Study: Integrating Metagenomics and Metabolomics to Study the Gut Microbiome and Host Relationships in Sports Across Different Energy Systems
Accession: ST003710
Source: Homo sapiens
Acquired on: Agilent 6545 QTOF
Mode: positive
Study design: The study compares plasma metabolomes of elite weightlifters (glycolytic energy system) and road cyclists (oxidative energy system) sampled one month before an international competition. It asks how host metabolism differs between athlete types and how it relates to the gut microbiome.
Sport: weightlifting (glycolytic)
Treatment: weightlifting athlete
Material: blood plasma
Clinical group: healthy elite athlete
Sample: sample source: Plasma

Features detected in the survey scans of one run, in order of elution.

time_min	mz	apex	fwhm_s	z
14.96	513.356	4.0e3	7	-
14.96	778.570	2.9e3	7	-
14.96	407.335	2.5e3	16	-
14.96	673.529	2.5e3	9	-
14.96	719.573	2.1e3	8	-
14.96	748.580	1.8e3	7	-
14.96	924.483	1.7e3	72	-
14.96	878.481	1.6e3	6	-
14.96	103.955	1.5e3	6	-
14.96	563.417	1.4e3	4	-
14.96	864.507	1.3e3	7	-
14.97	931.497	2.2e3	52	-
14.97	896.453	2.1e3	72	-
14.97	821.653	1.9e3	6	-
14.97	102.091	1.7e3	15	-
14.97	891.528	1.3e3	13	-
14.97	748.531	1.3e3	9	-
14.97	115.964	1.3e3	10	-
14.97	791.631	1.3e3	16	-
14.99	774.565	6.8e3	28	-
14.99	716.555	5.8e3	12	1
14.99	801.682	1.6e3	31	-
14.99	799.630	1.6e3	10	-
14.99	744.643	1.5e3	10	-
14.99	452.397	1.3e3	7	-
14.99	911.517	1.3e3	8	-
15.01	821.624	2.7e3	46	-
15.01	704.524	2.7e3	29	-
15.01	745.559	2.6e3	10	-
15.01	629.504	2.5e3	11	-
15.01	597.512	2.5e3	26	-
15.01	888.520	2.1e3	88	-
15.01	628.532	1.7e3	5	-
15.01	878.465	1.7e3	8	-
15.01	399.247	1.6e3	10	-
15.01	868.518	1.2e3	10	-
15.02	799.535	1.6e3	4	-
15.02	90.934	1.6e3	10	-
15.02	849.555	1.5e3	23	-
15.04	672.527	7.4e3	11	-
